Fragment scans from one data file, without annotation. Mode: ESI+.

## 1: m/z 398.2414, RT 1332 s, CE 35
mz[271.1614]=100; mz[382.2238]=58; mz[383.2310]=96

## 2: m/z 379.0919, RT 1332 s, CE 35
mz[157.0078]=13; mz[169.0502]=22; mz[223.0993]=100; mz[224.1028]=6; mz[233.0396]=10; mz[251.0343]=4; mz[251.0511]=9

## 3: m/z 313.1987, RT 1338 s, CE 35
mz[201.0734]=100; mz[202.0772]=5; mz[269.1126]=6; mz[270.1864]=5; mz[295.1726]=4; mz[295.2096]=6

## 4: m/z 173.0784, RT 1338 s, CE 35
mz[108.0442]=5; mz[114.0573]=8; mz[126.0941]=5; mz[130.0421]=5; mz[130.9630]=88; mz[131.0885]=16; mz[131.9328]=100; mz[131.9725]=8; mz[132.0066]=26; mz[132.0838]=13; mz[137.0739]=6; mz[145.0680]=6; mz[148.9806]=77; mz[149.9441]=23; mz[149.9647]=10; mz[149.9836]=6; mz[150.0179]=17; mz[154.0901]=8; mz[154.9704]=5; mz[154.9941]=8; mz[155.0774]=10; mz[166.9920]=19

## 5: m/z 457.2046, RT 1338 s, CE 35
mz[137.0574]=6; mz[193.0835]=4; mz[197.0784]=7; mz[253.1046]=5; mz[267.1203]=7; mz[281.1725]=8; mz[313.1621]=4; mz[315.1801]=17; mz[327.1414]=10; mz[386.7379]=4; mz[441.3209]=100

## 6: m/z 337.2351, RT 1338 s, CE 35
mz[121.1011]=5; mz[127.0367]=100; mz[129.0523]=26; mz[134.0962]=9; mz[135.1168]=4; mz[147.1170]=5; mz[149.1324]=5; mz[209.1325]=9; mz[227.1438]=6; mz[245.2265]=11; mz[257.0811]=4; mz[279.1205]=5; mz[279.1569]=11; mz[279.1938]=12; mz[301.2158]=4; mz[305.1292]=11; mz[319.1905]=10; mz[319.2248]=25; mz[319.2436]=61; mz[320.2457]=10; mz[331.9165]=7

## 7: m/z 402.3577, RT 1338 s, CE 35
mz[283.2251]=100; mz[284.2097]=15

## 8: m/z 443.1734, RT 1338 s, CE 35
mz[363.2288]=100; mz[363.2518]=6; mz[364.2027]=8; mz[364.2319]=14

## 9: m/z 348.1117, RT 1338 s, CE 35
mz[267.1784]=6; mz[281.1056]=4; mz[291.1580]=5; mz[307.0850]=16; mz[325.0956]=100; mz[326.0990]=9; mz[329.2097]=20; mz[329.2455]=5; mz[330.1739]=5; mz[330.2118]=5; mz[331.1900]=6; mz[343.1062]=62; mz[344.1095]=6; mz[348.1116]=16

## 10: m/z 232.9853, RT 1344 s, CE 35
mz[149.0961]=9; mz[151.0323]=12; mz[152.0707]=58; mz[153.0287]=100; mz[153.1272]=9; mz[159.1167]=10; mz[173.1325]=22; mz[174.1277]=10; mz[177.0544]=11; mz[177.0910]=9; mz[187.1479]=18; mz[189.0435]=11; mz[191.1065]=10; mz[192.9401]=15; mz[204.0080]=11; mz[205.1223]=12; mz[210.9507]=26; mz[215.0892]=92; mz[215.1063]=27; mz[215.1429]=37; mz[215.1794]=31; mz[217.1223]=19

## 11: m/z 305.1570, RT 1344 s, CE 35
mz[126.0219]=28; mz[166.0858]=9; mz[168.1017]=15; mz[180.1017]=35; mz[182.1173]=100; mz[183.1207]=16; mz[188.1069]=8; mz[221.0802]=15; mz[229.1582]=9; mz[249.0392]=18; mz[262.0743]=16; mz[263.0777]=8; mz[269.1903]=7; mz[277.1070]=12; mz[286.1872]=8; mz[286.2235]=11; mz[287.1268]=47; mz[287.1630]=21; mz[287.2005]=46; mz[287.2373]=27; mz[288.0657]=35; mz[305.1572]=23

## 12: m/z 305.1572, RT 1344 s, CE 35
mz[91.0559]=20; mz[166.0905]=7; mz[180.0967]=16; mz[180.1067]=17; mz[212.2306]=97; mz[212.2438]=100; mz[213.2339]=13; mz[213.2472]=14; mz[246.0839]=6; mz[261.1225]=5; mz[261.1395]=6; mz[276.8877]=7; mz[276.9068]=6; mz[281.8881]=9; mz[287.1067]=9; mz[287.1175]=27; mz[287.1375]=24; mz[287.1550]=8; mz[287.1907]=6; mz[287.2104]=7

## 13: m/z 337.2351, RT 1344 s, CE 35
mz[127.0366]=100; mz[129.0523]=28; mz[134.0963]=6; mz[209.1325]=5; mz[245.2264]=8; mz[279.1571]=7; mz[279.1932]=7; mz[319.1893]=5; mz[319.2247]=24; mz[319.2440]=42; mz[320.2470]=7; mz[331.9161]=8

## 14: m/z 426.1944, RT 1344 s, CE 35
mz[177.0945]=12; mz[203.1112]=5; mz[205.1146]=5; mz[205.1268]=12; mz[220.1054]=6; mz[250.1006]=6; mz[250.1171]=11; mz[255.1810]=5; mz[262.0998]=5; mz[262.1178]=10; mz[273.1371]=5; mz[273.1558]=12; mz[273.1736]=10; mz[273.1923]=6; mz[274.0993]=9; mz[274.1182]=11; mz[301.1667]=100; mz[302.1701]=6; mz[302.1922]=8; mz[346.2124]=6; mz[398.1777]=9; mz[409.2022]=7

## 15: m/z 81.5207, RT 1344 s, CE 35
mz[56.9650]=14; mz[61.0074]=6; mz[70.0127]=40; mz[79.0180]=100

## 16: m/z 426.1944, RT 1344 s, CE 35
mz[177.0945]=7; mz[250.1172]=4; mz[262.1178]=7; mz[273.1559]=7; mz[273.1736]=6; mz[274.0993]=5; mz[301.1667]=13; mz[301.1886]=100; mz[346.2125]=4; mz[398.1778]=5

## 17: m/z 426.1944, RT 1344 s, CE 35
mz[177.0943]=32; mz[205.1267]=34; mz[208.0557]=42; mz[208.0683]=100; mz[220.1052]=18; mz[250.1004]=19; mz[250.1171]=39; mz[262.0997]=18; mz[262.1177]=37; mz[273.1557]=30; mz[273.1735]=29; mz[273.1923]=53; mz[274.0991]=28; mz[274.1182]=56; mz[283.1572]=25; mz[283.1772]=49; mz[302.1701]=39; mz[302.1921]=72; mz[346.2124]=18; mz[398.1440]=15; mz[398.1776]=26; mz[409.2022]=20

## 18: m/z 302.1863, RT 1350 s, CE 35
mz[114.0662]=100; mz[161.1325]=8; mz[260.0943]=4; mz[261.0977]=6; mz[262.0896]=13

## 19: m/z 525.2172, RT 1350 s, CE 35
mz[184.0729]=12; mz[295.3108]=16; mz[320.0947]=11; mz[321.1028]=17; mz[322.0967]=19; mz[338.1046]=26; mz[339.0992]=22; mz[348.2241]=13; mz[349.1764]=8; mz[349.2345]=15; mz[349.2710]=26; mz[405.1516]=14; mz[422.1900]=72; mz[423.1920]=12; mz[440.2002]=8; mz[463.2309]=17; mz[481.2271]=100; mz[482.2235]=52; mz[506.2493]=25; mz[506.3589]=29; mz[507.2543]=17; mz[507.3635]=7

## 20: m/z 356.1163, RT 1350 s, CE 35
mz[276.1670]=100

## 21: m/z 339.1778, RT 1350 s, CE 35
mz[117.0925]=8; mz[134.0981]=4; mz[169.0502]=74; mz[171.1412]=100; mz[172.1445]=7; mz[211.1351]=11; mz[223.0853]=24; mz[223.0993]=53; mz[260.1174]=28; mz[260.1349]=57; mz[320.2329]=4; mz[320.2544]=12; mz[321.2314]=6; mz[321.2448]=4; mz[321.2674]=26

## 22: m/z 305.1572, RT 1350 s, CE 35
mz[91.0544]=15; mz[180.1019]=10; mz[212.2373]=100; mz[213.2408]=15; mz[246.0761]=5; mz[276.8971]=4; mz[287.1269]=13; mz[287.2004]=5; mz[305.1571]=8

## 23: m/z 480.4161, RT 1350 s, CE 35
mz[209.1649]=9; mz[213.1597]=5; mz[227.1754]=100; mz[228.1788]=7; mz[254.2477]=12; mz[267.2794]=6; mz[281.2951]=13; mz[480.4158]=13

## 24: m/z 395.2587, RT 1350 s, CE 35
mz[134.0965]=9; mz[180.1745]=5; mz[197.2010]=9; mz[303.2294]=6; mz[309.1852]=5; mz[315.1788]=5; mz[316.1530]=7; mz[323.2011]=7; mz[323.2597]=8; mz[337.2168]=7; mz[377.2484]=100; mz[377.3525]=82; mz[378.2511]=17; mz[378.3560]=9

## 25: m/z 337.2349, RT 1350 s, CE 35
mz[127.0383]=100; mz[129.0540]=27; mz[209.1364]=4; mz[250.0420]=14; mz[279.1475]=4; mz[279.1640]=6; mz[279.1813]=14; mz[279.2010]=26; mz[291.0496]=8; mz[291.0704]=13; mz[319.2125]=11; mz[319.2315]=15; mz[319.2512]=21

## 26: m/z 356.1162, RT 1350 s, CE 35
mz[276.1478]=100

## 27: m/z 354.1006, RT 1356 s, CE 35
mz[273.1419]=6; mz[274.1322]=100; mz[275.1354]=12; mz[275.1547]=24; mz[331.9010]=4; mz[331.9264]=8

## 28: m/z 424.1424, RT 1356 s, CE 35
mz[180.1418]=9; mz[326.1855]=5; mz[344.1698]=100; mz[345.1730]=15; mz[345.2001]=27

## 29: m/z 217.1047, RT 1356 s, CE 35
mz[157.1012]=5; mz[158.9614]=4; mz[171.9930]=10; mz[174.1277]=7; mz[175.0753]=5; mz[175.1117]=6; mz[176.0005]=7; mz[176.9719]=100; mz[190.0036]=56; mz[194.9825]=9; mz[199.1109]=4; mz[199.9879]=20; mz[208.0142]=54

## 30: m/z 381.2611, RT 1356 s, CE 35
mz[127.0383]=8; mz[129.0540]=7; mz[171.0659]=100; mz[173.0816]=10; mz[263.2050]=4; mz[277.2023]=5; mz[277.2214]=10; mz[301.1278]=17; mz[301.1498]=33; mz[302.1523]=5; mz[319.2101]=7; mz[319.2339]=15; mz[321.2255]=21; mz[321.2497]=38; mz[322.2528]=4
